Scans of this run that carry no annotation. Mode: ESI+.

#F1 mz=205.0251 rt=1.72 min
84.959[999]
98.987[415]
102.971[192]
116.998[319]
120.982[74]
122.971[83]
135.008[411]
139.077[72]
144.993[183]
153.019[156]
156.975[225]
163.003[272]
174.985[584]
176.981[52]
181.013[109]
184.969[161]
201.010[48]

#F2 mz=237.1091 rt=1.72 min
105.033[63]
139.038[80]
156.975[59]
174.984[118]
184.972[43]
197.017[49]
198.932[113]
215.022[52]
215.058[70]
216.939[205]
217.038[114]
234.951[999]

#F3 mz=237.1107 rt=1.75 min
84.961[42]
139.039[52]
153.022[44]
168.976[63]
171.024[44]
174.983[57]
184.972[51]
194.955[42]
197.009[69]
198.930[66]
199.029[100]
212.960[46]
215.024[73]
216.940[251]
217.038[113]
234.952[999]
235.051[43]

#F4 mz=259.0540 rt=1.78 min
84.961[57]
133.981[61]
143.005[53]
171.035[91]
180.983[75]
181.018[107]
181.054[61]
198.931[166]
198.996[365]
199.030[201]
200.991[107]
213.043[50]
215.061[117]
216.943[151]
217.004[67]
217.038[598]
218.040[54]
223.027[73]
230.930[77]
231.054[59]
234.952[999]
235.049[303]
235.954[93]
236.058[51]
236.951[102]
248.942[193]
252.963[419]
254.958[147]

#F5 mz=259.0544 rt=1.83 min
84.960[106]
173.052[67]
176.023[70]
180.985[75]
181.018[229]
181.048[64]
189.042[105]
191.060[108]
198.928[158]
198.997[400]
199.028[589]
200.991[106]
212.920[125]
215.061[177]
216.940[264]
217.007[126]
217.039[999]
218.040[94]
230.929[111]
233.967[74]
234.951[932]
235.048[388]
235.952[169]
236.951[130]
241.035[90]
248.941[305]
252.960[411]
254.959[66]

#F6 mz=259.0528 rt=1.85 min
84.959[87]
98.977[80]
124.992[67]
171.036[86]
174.002[56]
181.018[150]
181.050[57]
187.024[58]
191.061[60]
197.050[119]
198.929[63]
198.998[263]
199.024[265]
215.063[81]
216.941[244]
217.039[701]
218.045[76]
223.033[54]
230.932[80]
233.963[71]
234.952[999]
235.049[456]
235.948[86]
236.950[117]
241.042[72]
248.940[187]
252.959[394]
254.959[65]

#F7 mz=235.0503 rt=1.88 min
84.961[298]
110.976[203]
116.987[201]
146.994[201]
153.020[262]
154.060[192]
158.926[203]
174.985[251]
183.063[230]
194.953[271]
198.930[755]
215.020[203]
216.940[999]
217.037[185]

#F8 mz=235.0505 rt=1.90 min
98.983[331]
110.974[225]
125.025[223]
125.059[351]
153.017[377]
153.054[236]
158.988[218]
163.002[259]
168.039[538]
169.047[325]
174.985[269]
176.941[195]
183.066[366]
187.025[205]
194.952[266]
198.930[999]
202.953[202]
203.939[195]
212.959[236]
216.915[233]
216.940[753]
217.037[266]
217.943[195]
230.931[313]

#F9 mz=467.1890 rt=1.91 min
199.031[47]
250.938[92]
261.027[52]
364.910[104]
365.149[67]
366.868[47]
368.879[47]
377.089[96]
382.923[99]
449.179[107]
467.189[999]

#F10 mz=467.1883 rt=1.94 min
239.025[53]
336.920[64]
364.913[116]
365.087[55]
368.889[77]
370.881[61]
393.084[81]
395.095[53]
428.851[53]
449.189[84]
467.190[999]

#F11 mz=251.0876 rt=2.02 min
198.932[78]
216.942[160]
234.952[999]
235.950[61]

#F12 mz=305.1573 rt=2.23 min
137.060[578]
167.037[30]
181.047[76]
185.050[86]
185.080[29]
199.031[36]
199.066[30]
201.045[130]
202.047[39]
203.060[149]
217.074[73]
219.056[196]
221.071[290]
222.072[34]
229.070[46]
233.068[35]
235.050[70]
243.055[41]
261.065[41]
263.048[32]
263.092[40]
263.906[54]
265.033[43]
269.922[55]
277.096[37]
289.032[31]
303.138[69]
305.159[999]

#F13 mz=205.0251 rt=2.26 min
79.055[81]
81.070[111]
84.960[999]
95.085[133]
98.986[326]
102.970[237]
105.069[103]
116.997[298]
120.981[93]
123.080[262]
135.009[162]
138.964[91]
144.990[266]
149.061[66]
153.016[80]
156.976[137]
163.003[249]
174.985[531]
181.015[82]
184.970[167]
199.066[59]

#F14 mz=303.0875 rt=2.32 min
116.986[56]
151.074[51]
154.062[86]
170.061[76]
171.032[70]
181.047[108]
183.032[187]
185.053[61]
185.081[75]
189.042[68]
195.031[57]
199.064[96]
201.043[651]
203.059[145]
217.031[58]
217.073[258]
219.055[999]
220.059[87]
221.067[58]
229.066[59]
231.059[51]
237.004[66]
237.065[87]
241.141[84]
243.054[115]
261.065[220]
263.902[56]
291.040[143]

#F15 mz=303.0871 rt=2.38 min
98.976[65]
130.998[67]
153.054[137]
154.062[97]
167.036[60]
181.051[90]
183.033[228]
185.047[87]
185.080[95]
189.037[74]
199.065[134]
201.043[670]
202.047[93]
203.061[224]
217.076[400]
219.026[157]
219.054[999]
219.109[67]
220.058[62]
221.068[184]
225.043[83]
229.068[69]
241.141[58]
243.054[118]
261.064[297]
263.909[65]
279.049[62]
291.038[286]

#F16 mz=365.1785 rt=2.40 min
167.069[128]
201.043[84]
203.059[58]
219.055[131]
221.069[72]
261.066[84]
291.038[94]
347.168[999]
348.172[162]
363.163[192]
365.178[579]

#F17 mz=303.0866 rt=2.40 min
143.002[78]
154.057[96]
167.036[92]
167.070[69]
169.050[81]
170.060[73]
181.052[149]
183.034[364]
185.049[94]
185.079[124]
186.084[80]
189.013[68]
199.063[75]
201.043[592]
202.051[77]
203.060[214]
211.058[64]
217.074[255]
219.054[999]
221.069[254]
235.084[76]
237.023[74]
243.052[70]
261.065[187]
273.027[112]
279.045[72]
279.074[73]
291.038[284]

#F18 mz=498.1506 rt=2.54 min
102.092[67]
116.106[47]
153.054[160]
170.059[63]
185.081[999]
186.084[130]
191.029[50]
192.043[47]
194.056[54]
197.083[57]
209.080[111]
219.017[51]
227.091[100]
229.071[56]
241.142[109]
243.053[66]
251.126[293]
252.130[69]
261.065[85]
267.119[80]
268.068[52]
281.140[88]
283.119[114]
283.150[194]
301.072[78]
317.084[195]
403.095[65]
471.112[125]

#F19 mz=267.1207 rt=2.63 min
84.960[156]
98.987[128]
116.998[58]
135.007[97]
144.992[220]
153.021[59]
163.004[184]
171.032[53]
181.014[103]
181.054[139]
189.045[67]
197.047[48]
199.065[421]
201.045[51]
205.040[60]
207.029[78]
209.076[176]
215.061[41]
217.076[714]
218.075[79]
225.044[176]
227.074[52]
235.084[68]
243.055[436]
245.085[49]
261.063[290]
265.102[123]
267.121[999]

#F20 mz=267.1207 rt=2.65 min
84.960[140]
98.985[89]
116.997[104]
135.008[98]
144.992[381]
153.022[134]
163.003[234]
171.033[93]
181.013[122]
181.053[157]
185.049[51]
197.050[175]
199.064[307]
201.061[49]
203.063[58]
207.031[72]
209.077[204]
215.061[72]
217.074[732]
225.045[268]
226.045[51]
227.066[84]
235.086[110]
243.055[393]
261.064[373]
265.108[150]
265.144[60]
267.120[999]

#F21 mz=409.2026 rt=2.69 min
217.076[41]
243.053[52]
261.065[82]
391.194[999]
392.197[159]
407.190[210]
409.204[992]

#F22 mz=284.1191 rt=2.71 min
105.071[90]
109.064[80]
173.050[64]
177.140[65]
181.052[125]
185.048[78]
189.040[107]
197.050[128]
199.065[118]
200.067[71]
203.060[97]
215.060[376]
217.075[358]
227.061[123]
233.070[666]
234.070[63]
234.948[114]
243.054[143]
244.939[128]
245.070[135]
247.143[134]
252.958[71]
261.064[224]
265.102[64]
265.142[999]
266.145[150]
282.140[228]
284.120[397]

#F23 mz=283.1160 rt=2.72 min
99.043[23]
121.066[22]
158.007[26]
177.088[22]
177.139[27]
197.048[44]
199.063[29]
213.045[21]
215.059[86]
217.074[56]
218.077[21]
225.045[22]
233.068[107]
243.055[23]
244.933[21]
247.143[54]
261.066[49]
264.996[37]
265.142[425]
266.146[74]
281.104[37]
281.136[507]
283.116[999]

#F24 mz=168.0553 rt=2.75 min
79.053[43]
81.070[55]
84.960[999]
91.053[45]
98.976[92]
102.971[262]
111.038[47]
120.983[70]
123.040[50]
128.983[42]
129.021[48]
133.984[50]
137.043[56]
140.982[45]
141.025[55]
142.985[77]
149.012[40]
155.002[53]

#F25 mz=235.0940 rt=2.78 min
84.959[596]
98.975[596]
123.083[578]
135.080[500]
149.015[554]
156.974[524]
171.035[644]
174.983[457]
175.030[463]
177.051[548]
183.034[512]
189.046[524]
198.931[770]
199.931[463]
203.936[476]
215.058[488]
216.938[999]
235.091[807]

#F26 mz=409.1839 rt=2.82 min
349.185[212]
407.189[999]
409.186[316]

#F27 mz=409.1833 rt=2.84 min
349.183[287]
407.189[999]
409.187[147]

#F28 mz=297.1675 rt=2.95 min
81.070[99]
84.082[51]
99.043[90]
102.091[358]
115.040[78]
123.117[196]
128.109[40]
145.051[172]
159.066[102]
175.029[45]
189.044[43]
193.041[87]
193.138[51]
195.032[118]
202.108[333]
213.044[410]
216.124[140]
231.054[999]
239.014[52]
249.066[705]
258.963[57]
259.024[42]
277.035[71]
295.044[50]
295.115[77]
295.153[176]
297.167[443]

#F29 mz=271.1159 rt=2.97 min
139.008[52]
157.017[90]
159.031[43]
171.033[77]
175.028[117]
185.048[52]
189.043[104]
193.039[209]
195.033[155]
203.058[50]
205.041[56]
213.044[526]
215.129[70]
229.014[81]
231.055[999]
232.058[67]
247.027[106]
249.066[456]
271.115[543]

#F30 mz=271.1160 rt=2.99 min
139.007[47]
153.020[46]
157.018[96]
159.033[55]
175.028[132]
185.052[48]
187.027[41]
189.041[49]
193.039[216]
195.034[166]
199.058[43]
205.038[44]
213.044[538]
215.129[147]
229.015[57]
231.054[999]
232.058[76]
243.082[44]
247.028[106]
249.066[405]
271.115[604]

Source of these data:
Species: Homo sapiens
Mass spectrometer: impact
Preparation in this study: C18 reversed-phase UHPLC on a Bruker Maxis Impact, positive polarity LC-MS/MS. Solvent blanks, standard mixes and swab blanks run alongside samples.
Method: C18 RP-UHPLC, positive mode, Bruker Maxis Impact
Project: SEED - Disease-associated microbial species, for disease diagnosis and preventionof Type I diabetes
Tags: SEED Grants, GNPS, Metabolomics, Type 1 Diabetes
